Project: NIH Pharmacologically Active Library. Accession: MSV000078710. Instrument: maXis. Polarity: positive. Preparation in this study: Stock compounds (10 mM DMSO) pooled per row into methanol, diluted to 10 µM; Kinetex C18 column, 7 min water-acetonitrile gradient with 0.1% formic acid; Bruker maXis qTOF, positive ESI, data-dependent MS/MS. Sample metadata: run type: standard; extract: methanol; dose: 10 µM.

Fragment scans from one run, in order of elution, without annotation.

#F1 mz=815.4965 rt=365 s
Ion m/z | Int.
155.0703 | 277
183.1043 | 193
265.8751 | 223
287.1357 | 237
301.1425 | 193
302.1390 | 198
329.1100 | 277
344.0734 | 198
371.1651 | 198
422.1850 | 223
482.7226 | 213
507.2889 | 193
537.3919 | 999
538.3990 | 757
539.3677 | 233
547.3425 | 208
556.3759 | 228
809.6000 | 218

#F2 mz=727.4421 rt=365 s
Ion m/z | Int.
126.9510 | 692
128.9525 | 630
133.0829 | 692
199.0993 | 738
232.0918 | 645
247.1031 | 738
271.1488 | 692
331.1714 | 707
335.1203 | 645
375.1946 | 630
453.0330 | 999
463.2447 | 876
492.7578 | 630
571.7672 | 707
617.6417 | 630
667.9072 | 968
686.4388 | 738
695.9099 | 676

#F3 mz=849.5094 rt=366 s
Ion m/z | Int.
235.1706 | 30
245.1110 | 31
280.1401 | 34
335.1247 | 119
388.1230 | 30
537.3931 | 999
538.3930 | 332
539.3972 | 114
584.1313 | 34
621.4614 | 39

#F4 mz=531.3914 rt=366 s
Ion m/z | Int.
94.9982 | 438
105.0014 | 753
106.0065 | 534
135.0001 | 451
143.0180 | 999
159.1140 | 547
161.0885 | 753
193.9666 | 451
216.9789 | 479
235.9251 | 465
280.9402 | 465
334.8543 | 766
338.1293 | 479
361.1298 | 547
380.8872 | 712
383.0189 | 616
404.2063 | 561
487.3427 | 671

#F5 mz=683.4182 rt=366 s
Ion m/z | Int.
131.9510 | 562
142.0603 | 637
186.0843 | 562
186.9786 | 612
200.0961 | 575
216.0901 | 587
220.9431 | 612
244.1211 | 575
257.1431 | 599
271.1523 | 562
311.8658 | 687
352.8976 | 637
385.1526 | 562
391.1955 | 599
537.1323 | 599
537.3798 | 562
570.7729 | 575
597.3279 | 999

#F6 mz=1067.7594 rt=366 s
Ion m/z | Int.
195.8756 | 317
313.1820 | 707
314.1843 | 609
315.1927 | 268
346.2180 | 317
475.8119 | 325
520.1638 | 300
537.3912 | 950
551.4075 | 284
553.2067 | 292
553.3051 | 471
553.3870 | 999
554.3851 | 723
554.4019 | 682
555.3820 | 276
608.0091 | 341
661.1243 | 317
886.1581 | 374

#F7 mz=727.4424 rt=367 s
Ion m/z | Int.
200.1130 | 578
215.0845 | 565
270.1269 | 578
335.1167 | 644
350.8741 | 723
360.9218 | 605
396.7183 | 841
404.2343 | 565
479.2654 | 684
538.4070 | 618
608.8045 | 565
627.1158 | 696
641.3536 | 999
641.3660 | 841
641.4470 | 578
722.4320 | 565
724.8575 | 736
724.9379 | 696

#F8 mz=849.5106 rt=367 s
Ion m/z | Int.
116.0327 | 120
235.0577 | 74
301.1373 | 66
310.0827 | 66
329.9772 | 63
335.1197 | 145
336.1194 | 102
385.1643 | 66
400.8400 | 69
439.6823 | 74
454.8310 | 72
515.9372 | 68
528.8749 | 62
537.3940 | 999
538.3976 | 360
539.3905 | 100
786.3852 | 77
807.9837 | 83

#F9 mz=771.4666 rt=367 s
Ion m/z | Int.
75.9457 | 779
113.0463 | 711
177.1131 | 897
243.0370 | 711
259.1098 | 999
260.9553 | 762
273.1255 | 745
316.1864 | 677
330.1508 | 677
331.1807 | 915
363.0993 | 694
387.0416 | 677
419.2701 | 711
507.2486 | 711
577.3348 | 643
578.9811 | 846
672.1732 | 915
685.4015 | 864

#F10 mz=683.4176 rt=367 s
Ion m/z | Int.
127.0363 | 438
141.0586 | 333
142.0650 | 358
185.0811 | 376
186.0907 | 413
200.1092 | 352
215.0837 | 321
219.1273 | 308
243.1182 | 820
278.0752 | 296
335.1203 | 308
354.8709 | 339
419.2253 | 382
426.3257 | 302
520.8314 | 284
597.3360 | 999
611.3405 | 568
681.4678 | 296

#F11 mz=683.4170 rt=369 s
Ion m/z | Int.
84.9468 | 377
123.1208 | 423
171.0650 | 516
214.1170 | 615
259.8536 | 390
284.0681 | 364
320.0772 | 476
331.1632 | 529
332.1718 | 509
353.1295 | 569
374.2083 | 397
405.1653 | 708
436.2208 | 390
481.9401 | 377
557.2982 | 417
597.3198 | 999
598.3356 | 589
611.3386 | 410

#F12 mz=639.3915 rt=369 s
Ion m/z | Int.
101.0292 | 171
106.9986 | 177
127.0389 | 164
156.0700 | 257
170.8180 | 186
199.0978 | 236
200.1017 | 251
204.9794 | 220
217.0715 | 186
240.9408 | 174
279.0535 | 292
287.1471 | 233
301.1451 | 326
361.1862 | 999
362.1935 | 236
391.1967 | 223
553.3011 | 360
554.2936 | 192

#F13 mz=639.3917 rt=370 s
Ion m/z | Int.
92.1028 | 495
155.0690 | 742
173.1253 | 522
199.0940 | 641
214.1109 | 467
243.1126 | 522
287.1497 | 999
303.1609 | 596
347.1602 | 641
375.2164 | 559
388.9506 | 477
440.0034 | 541
453.4055 | 577
487.0437 | 504
553.2967 | 944
554.2963 | 871
561.7546 | 495
621.4858 | 495

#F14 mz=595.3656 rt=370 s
Ion m/z | Int.
127.0388 | 393
177.1792 | 393
199.0947 | 516
200.1009 | 729
221.2418 | 475
227.1247 | 876
262.1010 | 442
287.1342 | 450
304.1459 | 704
321.1212 | 418
331.1658 | 672
340.2809 | 401
403.1863 | 401
432.9054 | 442
509.2696 | 893
510.2759 | 434
511.2695 | 999
592.7976 | 483

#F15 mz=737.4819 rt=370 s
Ion m/z | Int.
168.1077 | 832
212.2319 | 777
214.8642 | 925
220.0356 | 832
279.1780 | 814
331.0697 | 814
345.1631 | 888
350.8402 | 795
357.0449 | 870
368.3365 | 906
398.3848 | 777
424.4658 | 925
433.0711 | 888
433.9496 | 999
468.2915 | 795
497.0392 | 870
574.3635 | 832
636.6113 | 999

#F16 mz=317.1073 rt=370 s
Ion m/z | Int.
74.9929 | 380
101.0012 | 396
110.9797 | 420
116.9284 | 404
126.9552 | 587
141.0210 | 349
144.9644 | 634
152.9804 | 357
162.9681 | 579
167.0642 | 365
179.0119 | 357
199.1454 | 516
219.0152 | 404
232.0553 | 380
234.9870 | 999
234.9912 | 516
253.0042 | 611
285.0752 | 523

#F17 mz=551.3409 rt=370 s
Ion m/z | Int.
135.1319 | 114
188.0633 | 138
192.0116 | 120
200.0988 | 120
233.1572 | 122
259.1288 | 140
273.1417 | 135
283.1395 | 143
287.1491 | 195
313.1841 | 286
345.2593 | 117
396.3970 | 133
430.0651 | 138
465.2432 | 120
466.2381 | 133
515.1279 | 117
523.2822 | 122
551.3491 | 999

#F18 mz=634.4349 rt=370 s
Ion m/z | Int.
199.0921 | 944
218.0678 | 999
259.1256 | 818
268.9017 | 818
284.1619 | 872
285.0080 | 763
301.1404 | 781
307.3199 | 818
311.0963 | 926
314.1580 | 818
316.1968 | 818
319.2550 | 908
331.2146 | 781
340.1157 | 763
361.1560 | 836
375.2175 | 799
384.0633 | 818
591.3370 | 781

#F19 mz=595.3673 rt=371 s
Ion m/z | Int.
127.0389 | 430
142.0600 | 475
155.0669 | 869
156.0788 | 385
183.1024 | 455
186.0926 | 370
215.0918 | 345
227.1231 | 370
232.0869 | 330
243.1196 | 494
303.1358 | 320
331.1696 | 679
347.1692 | 370
375.1923 | 370
469.2334 | 494
509.2744 | 999
510.2763 | 879
523.2879 | 395

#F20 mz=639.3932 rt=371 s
Ion m/z | Int.
111.0429 | 255
143.0225 | 235
155.0676 | 999
182.9641 | 240
198.9777 | 284
199.0929 | 323
243.1684 | 240
244.1799 | 265
250.0778 | 250
287.1407 | 338
362.9852 | 269
378.2074 | 245
391.1908 | 421
403.1885 | 255
464.9464 | 274
476.8018 | 245
500.3682 | 260
553.2935 | 343

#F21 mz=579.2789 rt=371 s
Ion m/z | Int.
77.1052 | 119
112.0200 | 83
140.9379 | 93
168.9397 | 100
238.8043 | 80
240.9697 | 144
242.9511 | 82
280.2531 | 104
301.1393 | 999
302.1428 | 218
335.2183 | 91
369.1849 | 80
378.9626 | 80
403.1702 | 80
406.0167 | 89
479.7181 | 116
576.5119 | 97
577.3438 | 83

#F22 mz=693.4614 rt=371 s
Ion m/z | Int.
176.0655 | 788
188.9486 | 649
207.0561 | 981
233.0022 | 754
284.0276 | 684
288.9156 | 684
301.1563 | 788
315.1747 | 666
337.8253 | 666
404.1979 | 999
436.1706 | 666
443.4711 | 649
486.9644 | 788
526.3233 | 666
583.4382 | 876
590.4252 | 666
595.3929 | 736
641.7438 | 684

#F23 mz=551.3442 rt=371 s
Ion m/z | Int.
106.9944 | 42
142.0604 | 35
155.0635 | 38
170.0928 | 39
171.0637 | 50
199.0916 | 87
215.0936 | 52
232.9141 | 39
234.9446 | 35
287.1472 | 98
303.1408 | 71
313.1904 | 50
370.3446 | 41
465.2451 | 186
466.2527 | 53
467.2358 | 35
548.3622 | 38
551.3519 | 999

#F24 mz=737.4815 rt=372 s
Ion m/z | Int.
139.9307 | 440
144.9571 | 493
219.1153 | 426
226.9505 | 480
235.0361 | 519
246.9277 | 559
260.1518 | 546
308.9339 | 440
329.0988 | 559
337.1415 | 426
341.1074 | 693
354.8517 | 533
385.1580 | 466
402.7946 | 733
537.3948 | 999
557.9915 | 480
640.1666 | 599
676.6901 | 586

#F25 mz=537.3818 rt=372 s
Ion m/z | Int.
109.0964 | 387
216.9813 | 524
234.9986 | 661
236.9925 | 363
243.1566 | 443
257.9510 | 491
260.9133 | 371
261.2574 | 411
304.1008 | 427
312.2878 | 387
322.1456 | 378
369.2058 | 661
385.1700 | 999
403.1837 | 363
405.3192 | 371
477.0323 | 411
495.3809 | 395
496.9060 | 395

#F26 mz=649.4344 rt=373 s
Ion m/z | Int.
173.0964 | 589
189.0417 | 506
222.0003 | 753
310.2682 | 670
326.2382 | 520
405.0828 | 602
419.1638 | 589
419.2113 | 520
481.2671 | 999
493.5795 | 520
521.1580 | 575
532.6437 | 520
537.3940 | 616
538.3821 | 657
565.5585 | 698
577.7026 | 780
636.4053 | 575
647.6770 | 629

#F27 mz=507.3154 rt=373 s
Ion m/z | Int.
56.0744 | 263
111.0447 | 491
127.0383 | 292
155.0658 | 421
172.1132 | 292
183.0960 | 333
218.0942 | 315
259.1160 | 310
285.9496 | 275
287.1591 | 292
294.1526 | 292
316.1791 | 286
355.7109 | 403
386.0708 | 275
421.2205 | 999
436.2372 | 333
505.3067 | 269
505.3430 | 310

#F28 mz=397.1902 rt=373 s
Ion m/z | Int.
71.9274 | 186
105.0691 | 277
107.0850 | 445
115.0357 | 218
119.0834 | 999
121.0688 | 218
121.0994 | 227
128.0139 | 250
129.0632 | 241
134.0742 | 200
142.0910 | 263
144.9595 | 186
198.9123 | 268
202.9978 | 250
314.9451 | 200
346.2215 | 236
353.2078 | 250
380.6655 | 250

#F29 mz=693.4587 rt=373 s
Ion m/z | Int.
129.0677 | 645
162.9708 | 770
185.1080 | 936
301.1473 | 999
303.1366 | 832
316.1012 | 936
332.0954 | 853
353.1779 | 811
363.1581 | 915
419.1638 | 853
434.9203 | 791
460.2845 | 957
463.2313 | 770
539.3899 | 770
542.3153 | 874
545.6112 | 728
552.1815 | 811
644.6666 | 666

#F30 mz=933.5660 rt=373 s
Ion m/z | Int.
61.9110 | 65
240.1565 | 51
266.8071 | 44
273.7604 | 48
274.8945 | 45
285.1088 | 50
370.8734 | 44
378.2036 | 42
382.8160 | 42
394.1611 | 45
398.3450 | 46
419.1812 | 289
420.1830 | 105
537.3929 | 999
538.3272 | 46
538.3956 | 385
539.3941 | 124
786.3342 | 49

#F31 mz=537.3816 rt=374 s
Ion m/z | Int.
123.1185 | 574
128.0409 | 478
133.0942 | 585
140.8930 | 595
144.9715 | 542
162.9707 | 670
168.9759 | 585
177.1128 | 563
198.9797 | 776
234.9932 | 903
261.8818 | 617
340.3265 | 531
356.3455 | 563
370.2231 | 510
377.4645 | 531
385.1747 | 999
403.1861 | 595
474.7352 | 595

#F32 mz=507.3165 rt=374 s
Ion m/z | Int.
124.0988 | 342
142.0609 | 414
144.0383 | 296
171.0598 | 434
183.1014 | 342
200.1071 | 394
243.1105 | 434
249.0779 | 329
259.1095 | 999
299.0818 | 315
336.7834 | 348
380.3160 | 302
381.1912 | 329
418.0967 | 302
421.2171 | 887
421.4814 | 335
422.2243 | 605
505.3301 | 302

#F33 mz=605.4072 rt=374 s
Ion m/z | Int.
132.9450 | 264
262.1299 | 258
274.0502 | 258
314.8285 | 293
315.1911 | 999
387.1782 | 316
389.2370 | 275
402.1397 | 270
428.4442 | 339
438.2014 | 304
460.3783 | 247
467.3140 | 298
486.2048 | 327
494.0261 | 270
532.5287 | 339
537.3854 | 654
550.8445 | 264
571.1670 | 287

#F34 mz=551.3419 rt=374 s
Ion m/z | Int.
111.0426 | 449
156.0780 | 389
166.9458 | 398
186.0848 | 406
199.0892 | 398
215.0888 | 999
232.9383 | 423
263.1976 | 398
301.1368 | 466
303.1458 | 449
313.1826 | 889
315.1938 | 389
451.1196 | 415
465.2372 | 728
466.1659 | 406
483.1900 | 406
492.1742 | 389
514.1207 | 398

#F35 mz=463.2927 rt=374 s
Ion m/z | Int.
111.0398 | 454
127.0345 | 477
142.0693 | 348
155.0874 | 371
156.0755 | 393
186.0878 | 310
188.0677 | 348
199.1018 | 348
215.0886 | 371
258.2068 | 333
337.1584 | 999
341.6553 | 431
377.1953 | 318
385.1443 | 333
408.1289 | 393
433.2034 | 378
446.2502 | 318
460.2758 | 348

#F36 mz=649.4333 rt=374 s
Ion m/z | Int.
202.9949 | 576
219.1624 | 517
235.0452 | 470
379.2067 | 541
387.1703 | 635
396.8527 | 494
402.1596 | 470
404.1978 | 681
408.2334 | 447
423.3263 | 423
432.8597 | 435
481.2582 | 470
537.3920 | 999
538.3715 | 517
539.4359 | 435
561.3298 | 470
581.2047 | 470
647.3526 | 458

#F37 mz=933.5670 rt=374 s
Ion m/z | Int.
199.0695 | 431
206.7984 | 412
272.9245 | 486
303.1816 | 422
419.1822 | 687
420.1789 | 641
422.2909 | 422
481.8216 | 385
490.0526 | 412
500.4037 | 422
535.3802 | 504
537.3950 | 999
537.4485 | 376
538.3876 | 578
544.7327 | 422
553.4168 | 394
587.4208 | 412
652.7469 | 376

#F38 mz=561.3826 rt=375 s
Ion m/z | Int.
133.9797 | 319
192.0115 | 492
272.0900 | 385
301.9940 | 385
304.8369 | 344
306.8837 | 360
315.1817 | 336
336.8967 | 344
352.9047 | 360
355.1367 | 327
393.2098 | 999
394.2045 | 418
437.9889 | 327
439.4272 | 385
453.3503 | 327
515.9139 | 336
545.5831 | 360
559.3746 | 360

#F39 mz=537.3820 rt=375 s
Ion m/z | Int.
48.0549 | 617
95.0873 | 574
126.9509 | 776
144.9685 | 606
162.9755 | 903
177.1129 | 521
181.1593 | 478
198.9742 | 553
212.9341 | 765
234.9980 | 850
369.2166 | 680
370.2078 | 553
371.2036 | 818
385.1685 | 999
396.0046 | 617
495.6865 | 638
519.7820 | 691
523.5779 | 500

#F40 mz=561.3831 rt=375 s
Ion m/z | Int.
187.0655 | 863
197.1952 | 711
220.9754 | 813
283.0456 | 711
315.1949 | 728
334.8868 | 677
360.9101 | 779
380.9412 | 813
385.1561 | 829
393.2369 | 829
394.7856 | 779
425.9390 | 863
429.2686 | 999
449.1771 | 829
461.2927 | 796
463.0299 | 677
486.9864 | 999
552.4620 | 813

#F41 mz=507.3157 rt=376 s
Ion m/z | Int.
125.0874 | 255
133.0896 | 328
155.0687 | 288
188.0605 | 308
204.9963 | 349
219.1684 | 262
281.2302 | 281
287.1321 | 328
288.9190 | 322
289.0036 | 248
290.8642 | 241
334.2060 | 275
337.8143 | 262
381.1861 | 248
385.1287 | 302
421.2182 | 262
439.2478 | 396
505.3375 | 999

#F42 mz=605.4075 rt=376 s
Ion m/z | Int.
133.0896 | 348
161.0252 | 259
184.9861 | 247
226.8965 | 285
226.9414 | 297
261.1447 | 303
272.9245 | 266
302.1601 | 316
315.1959 | 430
335.0981 | 322
343.2022 | 354
389.1546 | 335
426.8226 | 329
538.4033 | 500
539.3898 | 480
547.7518 | 322
563.3689 | 367
605.4158 | 999

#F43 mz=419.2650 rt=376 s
Ion m/z | Int.
107.0830 | 535
127.0361 | 654
167.0796 | 523
169.0820 | 500
171.0651 | 523
183.0529 | 512
211.2211 | 678
216.9867 | 999
269.0093 | 726
283.2666 | 631
293.1327 | 500
294.1457 | 750
333.1552 | 452
348.1870 | 464
358.8070 | 559
359.1502 | 523
405.2189 | 595
411.9780 | 476

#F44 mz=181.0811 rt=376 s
Ion m/z | Int.
107.0471 | 999
108.0574 | 216
128.9343 | 236
143.0868 | 358

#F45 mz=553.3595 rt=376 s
Ion m/z | Int.
133.0832 | 243
142.0554 | 214
156.0755 | 200
165.0916 | 181
188.0578 | 252
242.1129 | 200
263.1879 | 252
298.2872 | 252
313.1826 | 480
315.1815 | 190
320.9178 | 205
321.9277 | 247
351.8922 | 181
417.4865 | 219
426.8185 | 200
526.3050 | 214
551.3546 | 999
551.4473 | 224

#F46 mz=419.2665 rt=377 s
Ion m/z | Int.
93.9535 | 650
107.0831 | 504
124.0169 | 514
127.0362 | 456
159.0814 | 446
161.8726 | 417
184.0859 | 417
185.9920 | 495
250.1158 | 465
261.1836 | 427
266.1737 | 465
280.2267 | 504
293.1356 | 718
293.1476 | 999
296.8592 | 446
297.0513 | 436
345.3557 | 485
353.8181 | 582

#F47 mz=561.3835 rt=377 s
Ion m/z | Int.
129.0723 | 739
149.1277 | 799
194.1525 | 820
216.9407 | 820
216.9876 | 939
233.1908 | 820
252.1534 | 959
315.1962 | 679
349.1946 | 640
352.7892 | 700
385.1760 | 820
391.2073 | 660
393.2270 | 879
404.8468 | 660
433.2661 | 999
478.9604 | 700
495.1067 | 760
530.8082 | 660

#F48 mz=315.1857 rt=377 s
Ion m/z | Int.
110.1050 | 452
110.9756 | 473
114.9973 | 452
119.0950 | 547
126.9522 | 442
152.0685 | 515
159.1793 | 358
162.9430 | 505
176.1211 | 610
184.1102 | 326
184.8889 | 400
197.0809 | 484
198.9846 | 442
216.9816 | 999
234.9943 | 389
261.0600 | 610
261.1643 | 358
307.1247 | 400

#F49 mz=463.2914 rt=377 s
Ion m/z | Int.
98.0348 | 772
111.0448 | 757
127.0273 | 711
133.9821 | 696
140.9522 | 772
147.0785 | 666
147.0954 | 999
201.0686 | 711
206.9733 | 757
219.9826 | 757
270.1501 | 787
291.0750 | 636
337.1595 | 696
341.2621 | 832
365.1409 | 681
401.8408 | 651
406.1775 | 772
461.4342 | 666

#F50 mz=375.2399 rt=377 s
Ion m/z | Int.
102.0892 | 999
118.0806 | 758
150.8902 | 775
185.1298 | 965
195.8701 | 568
219.0124 | 861
223.8847 | 913
243.9065 | 620
249.1693 | 603
255.8649 | 810
311.3001 | 792
317.0860 | 551
319.9562 | 861
354.2375 | 810
368.3327 | 689
369.3574 | 672
370.2531 | 672
373.2271 | 637

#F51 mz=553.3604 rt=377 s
Ion m/z | Int.
102.0863 | 185
132.9727 | 178
171.0626 | 185
185.0811 | 151
187.0630 | 148
207.0678 | 148
226.1568 | 178
233.0814 | 140
250.1756 | 159
296.2286 | 144
297.2786 | 178
312.3404 | 201
314.1831 | 166
321.1428 | 163
353.1332 | 144
354.3345 | 303
465.2301 | 155
551.3484 | 999

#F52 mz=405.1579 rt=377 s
Ion m/z | Int.
111.0826 | 419
120.0636 | 467
133.0637 | 999
137.1314 | 346
143.0893 | 411
162.9989 | 298
195.0992 | 298
216.8938 | 346
216.9847 | 403
270.1861 | 290
272.1231 | 362
274.1790 | 362
277.9789 | 403
286.1451 | 330
301.8111 | 330
316.1652 | 419
323.2579 | 290
324.9169 | 330

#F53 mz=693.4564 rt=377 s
Ion m/z | Int.
174.0983 | 672
236.9810 | 654
280.9001 | 763
303.1507 | 854
320.8148 | 708
356.8984 | 999
357.1843 | 872
361.4438 | 727
372.1666 | 672
401.1548 | 672
450.7609 | 636
452.7788 | 727
458.2672 | 654
469.7746 | 727
553.3840 | 745
599.3728 | 745
602.3880 | 727
605.8810 | 708

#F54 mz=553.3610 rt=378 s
Ion m/z | Int.
102.0887 | 169
141.0537 | 207
222.9087 | 199
276.1433 | 173
297.2787 | 180
298.1533 | 146
313.0089 | 165
313.1774 | 165
324.8412 | 188
329.1169 | 184
354.3383 | 169
355.2756 | 146
400.8795 | 218
468.9075 | 161
473.3530 | 150
495.6822 | 195
521.1580 | 146
551.3473 | 999

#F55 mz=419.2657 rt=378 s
Ion m/z | Int.
148.0746 | 523
172.0662 | 569
187.8095 | 534
206.1435 | 441
214.0946 | 476
231.8370 | 662
247.1311 | 465
283.1997 | 639
297.0648 | 999
303.1505 | 453
305.1638 | 476
309.0949 | 430
325.0888 | 534
333.1547 | 488
341.8394 | 523
353.1853 | 557
355.6509 | 685
361.2808 | 441

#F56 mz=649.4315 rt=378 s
Ion m/z | Int.
144.9619 | 515
250.1817 | 452
317.0396 | 389
329.1567 | 399
341.2766 | 452
385.1641 | 547
391.8332 | 463
425.1754 | 536
481.9135 | 463
537.3828 | 999
537.4422 | 378
538.3970 | 399
572.8237 | 463
586.7651 | 378
589.3474 | 547
646.5175 | 599
647.3934 | 368
647.7833 | 515

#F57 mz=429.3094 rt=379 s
Ion m/z | Int.
89.9079 | 528
91.0571 | 857
139.9637 | 614
143.8831 | 714
161.8800 | 685
167.1208 | 742
226.1596 | 528
234.9873 | 742
238.1220 | 600
248.8581 | 557
271.2568 | 999
297.3564 | 600
332.1679 | 757
334.3080 | 585
354.1735 | 528
368.3517 | 585
387.1666 | 528
403.2741 | 528

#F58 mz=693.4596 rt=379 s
Ion m/z | Int.
123.1185 | 400
143.8616 | 472
166.9767 | 500
183.0610 | 318
192.1688 | 345
218.9799 | 418
222.0389 | 436
232.9718 | 390
242.9716 | 363
288.9123 | 372
331.1168 | 490
347.1776 | 354
353.2115 | 381
458.3564 | 400
537.3994 | 400
596.3404 | 390
691.4587 | 345
693.4655 | 999

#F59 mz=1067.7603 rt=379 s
Ion m/z | Int.
116.0391 | 187
254.2181 | 196
313.1785 | 646
315.1783 | 187
368.9020 | 187
385.1796 | 187
403.8619 | 183
527.1868 | 191
537.3864 | 463
538.3940 | 340
549.5342 | 217
551.3954 | 280
551.8589 | 230
553.3684 | 999
554.3620 | 446
554.3912 | 574
555.3785 | 298
761.0564 | 191

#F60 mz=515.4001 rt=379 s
Ion m/z | Int.
49.0367 | 88
100.9211 | 116
103.0234 | 90
105.0010 | 182
106.0084 | 88
115.0211 | 175
119.0139 | 129
133.0292 | 116
134.0972 | 92
135.0207 | 92
143.0170 | 999
144.0158 | 171
145.0072 | 103
161.0250 | 85
203.0601 | 92
227.0523 | 92
312.1782 | 96
369.1886 | 94

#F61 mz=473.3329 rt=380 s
Ion m/z | Int.
134.9953 | 999
148.9380 | 728
158.9256 | 525
159.1013 | 626
192.9227 | 694
209.1031 | 694
210.1145 | 745
229.1837 | 644
232.1643 | 762
287.1185 | 711
318.8637 | 694
347.2776 | 762
367.2636 | 593
385.1599 | 593
400.1265 | 660
400.2738 | 813
405.1725 | 660
470.3047 | 609

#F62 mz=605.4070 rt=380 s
Ion m/z | Int.
116.9865 | 400
119.8519 | 462
184.9779 | 462
189.1319 | 704
200.1014 | 494
217.0196 | 483
220.9783 | 505
252.8710 | 431
329.1154 | 462
338.2204 | 421
341.2470 | 609
388.2009 | 483
392.2901 | 462
403.1780 | 421
423.1338 | 526
537.3943 | 631
538.4006 | 999
554.3348 | 400

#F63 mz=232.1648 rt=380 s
Ion m/z | Int.
106.0617 | 101
127.1640 | 97
132.0778 | 108
133.0941 | 105
141.9581 | 97
145.0026 | 97
147.1145 | 136
160.0844 | 106
174.0902 | 142
175.0934 | 108
191.9563 | 97
200.1030 | 140
202.1212 | 289
207.0882 | 155
216.1369 | 999
216.1965 | 101
217.1447 | 742
218.1541 | 209

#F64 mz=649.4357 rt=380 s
Ion m/z | Int.
133.9820 | 629
208.1774 | 588
305.2505 | 561
317.1742 | 602
319.0947 | 547
353.0804 | 807
355.2267 | 684
370.0534 | 602
385.1785 | 643
413.2797 | 616
469.4677 | 657
516.9632 | 616
537.3806 | 999
567.3251 | 602
594.2082 | 547
594.3732 | 547
603.3939 | 547
641.5569 | 534

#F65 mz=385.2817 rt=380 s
Ion m/z | Int.
45.9629 | 236
116.0304 | 166
173.1304 | 166
186.9757 | 161
193.1632 | 157
202.9495 | 240
211.1082 | 161
212.1419 | 196
217.1017 | 157
267.2981 | 227
297.0920 | 170
305.1219 | 209
323.1143 | 366
324.2422 | 183
343.2132 | 161
371.1032 | 183
383.3398 | 262
385.2862 | 999

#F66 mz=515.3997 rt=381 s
Ion m/z | Int.
89.0048 | 173
104.9998 | 327
115.0224 | 319
117.0318 | 98
124.1188 | 112
133.0324 | 275
136.8472 | 102
142.9036 | 100
143.0155 | 999
144.0173 | 135
161.0272 | 214
164.9332 | 114
217.1899 | 106
226.1238 | 108
287.1053 | 114
327.1342 | 110
389.2609 | 106
418.2477 | 96

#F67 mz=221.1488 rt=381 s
Ion m/z | Int.
50.9123 | 479
70.0643 | 420
91.0508 | 437
103.0478 | 411
105.0726 | 856
109.0999 | 856
111.0796 | 411
117.0684 | 663
118.0763 | 798
119.0848 | 823
121.0659 | 856
133.0981 | 672
135.0800 | 714
138.0676 | 999
147.1292 | 487
153.0923 | 856
161.0910 | 453
173.0992 | 437

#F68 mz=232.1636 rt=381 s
Ion m/z | Int.
107.0748 | 124
128.0612 | 121
134.0996 | 107
146.0664 | 117
147.1147 | 166
152.9485 | 112
161.0783 | 112
175.1003 | 133
176.1448 | 112
184.1129 | 105
200.1073 | 121
201.1172 | 269
202.1199 | 176
203.1240 | 105
215.7872 | 109
216.1384 | 999
217.1435 | 609
218.1455 | 119

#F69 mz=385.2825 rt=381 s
Ion m/z | Int.
111.1182 | 626
116.1077 | 999
123.1208 | 965
126.9510 | 745
137.1337 | 677
145.9606 | 728
149.0572 | 677
217.9885 | 745
222.9950 | 694
232.7715 | 660
233.1208 | 643
237.1250 | 643
244.1055 | 660
295.8312 | 762
305.1013 | 796
321.3961 | 897
327.8113 | 694
341.1591 | 745

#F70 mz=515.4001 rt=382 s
Ion m/z | Int.
89.0064 | 150
105.0003 | 126
115.0222 | 308
133.0313 | 187
134.0352 | 84
135.0303 | 82
143.0156 | 999
144.0273 | 118
161.0269 | 188
197.9592 | 84
230.9017 | 77
286.0608 | 101
294.0231 | 81
299.9846 | 76
311.2905 | 180
329.2147 | 77
368.3503 | 92
369.3426 | 120

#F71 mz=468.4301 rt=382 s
Ion m/z | Int.
102.0894 | 119
123.1173 | 45
184.1658 | 37
310.3076 | 48
311.2936 | 999
312.2933 | 164
313.3025 | 67
328.3209 | 137
368.3512 | 993
369.3537 | 251
412.3813 | 41

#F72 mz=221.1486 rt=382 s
Ion m/z | Int.
81.0037 | 509
105.0671 | 411
106.0660 | 666
110.0340 | 411
110.0674 | 470
113.0886 | 441
116.0584 | 470
117.0770 | 558
119.0880 | 421
122.0388 | 519
128.0613 | 999
131.0540 | 480
131.0859 | 431
133.0668 | 578
135.0769 | 578
136.9357 | 411
171.0678 | 529
182.9023 | 460

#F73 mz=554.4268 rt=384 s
Ion m/z | Int.
92.1296 | 85
102.0920 | 176
103.0948 | 64
115.0413 | 142
117.0878 | 62
123.1160 | 282
133.0530 | 115
145.9967 | 71
210.1148 | 65
242.8600 | 79
283.2628 | 573
284.2706 | 128
300.2808 | 71
340.3197 | 999
341.3253 | 350
343.2357 | 71
366.3354 | 92
367.3410 | 104

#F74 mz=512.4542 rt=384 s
Ion m/z | Int.
89.0049 | 259
102.0943 | 125
105.0051 | 280
107.9706 | 143
115.0204 | 606
121.0951 | 149
143.0165 | 999
144.0188 | 125
145.9654 | 166
159.1090 | 146
161.0247 | 256
303.2789 | 149
311.2912 | 455
312.3068 | 119
329.3374 | 143
368.3484 | 366
369.3420 | 184
468.0246 | 172
